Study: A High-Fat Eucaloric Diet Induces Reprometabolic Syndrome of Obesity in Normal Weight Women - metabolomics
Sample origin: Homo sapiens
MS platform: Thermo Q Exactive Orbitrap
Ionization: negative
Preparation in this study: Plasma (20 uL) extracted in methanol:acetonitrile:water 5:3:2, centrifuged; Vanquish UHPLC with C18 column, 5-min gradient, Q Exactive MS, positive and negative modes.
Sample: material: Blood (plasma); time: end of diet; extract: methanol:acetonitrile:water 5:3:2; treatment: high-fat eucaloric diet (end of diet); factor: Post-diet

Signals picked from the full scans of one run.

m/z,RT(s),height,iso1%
800.959,95,5.8e4,-
539.979,95,5.7e4,-
568.010,95,5.5e4,-
340.990,95,4.6e4,-
881.003,95,3.5e4,-
756.954,95,3.2e4,-
852.972,95,3.2e4,-
716.042,95,3.1e4,-
740.958,95,3.0e4,-
660.935,95,2.5e4,-
794.930,95,2.4e4,-
675.956,95,2.3e4,-
295.089,95,2.3e4,-
608.963,95,2.2e4,-
934.974,95,1.7e4,-
702.982,95,1.8e5,24
716.998,95,1.7e5,-
606.963,95,1.7e5,-
540.974,95,4.0e4,-
866.988,95,3.9e4,-
813.016,95,3.7e4,-
562.936,95,2.9e4,-
590.968,95,2.7e4,-
838.956,95,2.6e4,-
799.000,95,8.1e4,24
472.986,95,4.6e4,-
157.011,95,3.8e4,-
292.003,95,2.7e4,-
876.934,95,2.4e4,-
496.965,95,1.5e4,-
538.976,96,3.8e5,-
634.994,96,3.3e5,17
567.007,96,3.3e5,-
389.989,96,9.6e4,-
124.000,96,9.4e4,-
731.013,96,9.1e4,26
227.101,96,6.2e4,-
770.971,96,6.0e4,-
113.992,96,6.0e4,-
674.952,96,5.8e4,-
576.952,96,4.9e4,-
621.982,96,4.9e4,60
457.976,96,4.8e4,-
96.019,96,3.8e4,-
67.986,96,3.7e4,-
726.942,96,3.5e4,-
76.003,96,3.2e4,-
658.954,96,2.7e4,-
99.007,96,2.6e4,-
443.960,96,2.5e4,-
87.027,96,2.1e4,-
156.066,96,1.6e4,-
524.960,96,1.9e5,-
592.947,96,8.4e4,-
664.984,96,7.9e4,-
732.972,96,7.9e4,-
718.956,96,7.8e4,-
718.001,96,3.6e4,49
814.975,96,3.5e4,-
569.005,96,3.4e4,-
644.939,96,3.2e4,-
651.971,96,2.7e4,-
116.053,96,2.3e4,-
501.981,96,1.8e4,-
712.927,97,1.8e4,-
108.005,97,2.0e4,-
650.968,97,1.3e5,-
582.981,97,1.2e5,-
307.985,97,8.5e4,-
746.988,97,4.5e4,-
786.944,97,4.0e4,-
607.966,97,3.0e4,-
652.968,97,2.7e4,-
456.972,98,3.9e5,-
636.953,98,1.2e5,-
622.937,98,9.9e4,-
390.982,98,6.6e4,-
704.941,98,6.3e4,-
404.998,98,5.7e4,-
141.061,98,5.5e4,-
690.925,98,4.2e4,-
734.930,98,4.1e4,-
458.968,98,3.8e4,-
748.946,98,3.6e4,-
556.948,98,3.0e4,-
525.963,98,2.7e4,-
506.955,98,2.4e4,-
680.958,98,2.3e4,-
638.952,98,2.3e4,-
772.927,98,1.9e4,-
109.985,98,3.4e4,-
494.950,98,3.3e4,-
510.980,98,2.8e4,-
360.954,98,2.8e5,10
418.975,98,2.8e5,10
486.962,98,2.7e5,13
442.957,98,2.2e5,-
554.949,98,2.0e5,-
500.978,98,2.0e5,-
568.965,98,1.9e5,19
126.996,98,1.0e5,-
278.987,98,9.6e4,-
510.944,98,9.4e4,-
360.990,98,9.2e4,-
308.979,98,7.6e4,-
652.927,98,7.5e4,-
428.977,98,7.0e4,-
666.943,98,6.2e4,-
442.992,98,5.8e4,-
720.914,98,4.6e4,-
598.955,98,3.6e4,-
391.947,98,3.4e4,-
706.899,98,2.7e4,-
502.976,98,2.4e4,-
630.924,98,2.3e4,-
126.961,98,2.2e4,-
802.917,98,2.2e4,-
520.970,98,2.1e4,-
472.946,99,1.9e5,10
540.934,99,1.2e5,-
346.974,99,9.5e4,-
428.941,99,8.4e4,-
608.922,99,4.8e4,-
624.895,99,4.1e4,-
526.956,99,3.2e4,-
412.946,99,3.0e4,-
215.129,99,2.6e4,-
510.923,99,2.5e4,-
466.918,99,2.3e4,-
158.006,99,2.2e4,-
404.959,99,3.2e5,12
336.972,99,2.8e5,13
458.931,99,1.2e5,-
346.938,99,1.1e5,-
502.936,99,8.2e4,-
526.918,99,7.4e4,-
570.924,99,7.3e4,-
584.939,99,7.3e4,-
638.911,99,6.8e4,-
444.915,99,6.8e4,-
556.908,99,5.9e4,-
444.951,99,5.2e4,-
414.962,99,5.1e4,-
516.952,99,4.4e4,-
392.941,99,4.1e4,-
496.928,99,3.8e4,-
398.930,99,3.1e4,-
578.911,99,3.1e4,-
594.905,99,3.1e4,-
564.895,99,3.1e4,-
414.926,99,3.1e4,-
592.926,99,2.8e4,-
542.931,99,2.7e4,-
668.901,99,2.5e4,-
480.934,99,2.4e4,-
610.879,99,2.3e4,-
482.892,99,2.2e4,-
528.914,99,2.1e4,-
548.921,99,2.1e4,-
676.910,99,2.0e4,-
342.949,99,1.6e4,-
322.956,99,3.4e5,7
278.950,99,3.2e5,-
390.943,99,3.2e5,-
308.940,99,2.3e5,-
376.928,99,1.9e5,-
420.933,99,9.9e4,-
264.971,99,9.9e4,-
488.920,99,9.2e4,-
362.948,99,8.8e4,-
332.959,99,8.8e4,-
213.085,99,8.2e4,-
434.949,99,6.4e4,-
474.905,99,6.2e4,-
512.902,99,5.1e4,-
542.892,99,5.1e4,-
430.936,99,4.6e4,-
294.963,99,4.3e4,-
400.946,99,4.1e4,-
460.927,99,3.3e4,-
528.876,99,3.3e4,-
586.898,99,2.8e4,-
316.927,99,2.7e4,-
572.883,99,2.6e4,-
518.910,99,2.5e4,-
262.956,99,2.3e4,-
414.905,99,2.2e4,-
594.884,99,2.1e4,-
212.961,99,1.9e4,-
384.915,99,1.8e4,-
490.918,99,1.7e4,-
348.933,100,8.2e4,-
196.983,100,6.9e4,-
318.943,100,5.3e4,-
378.923,100,4.2e4,-
310.938,100,3.6e4,-
416.920,100,3.4e4,-
408.915,100,2.9e4,-
422.931,100,2.2e4,-
476.901,100,1.7e4,-
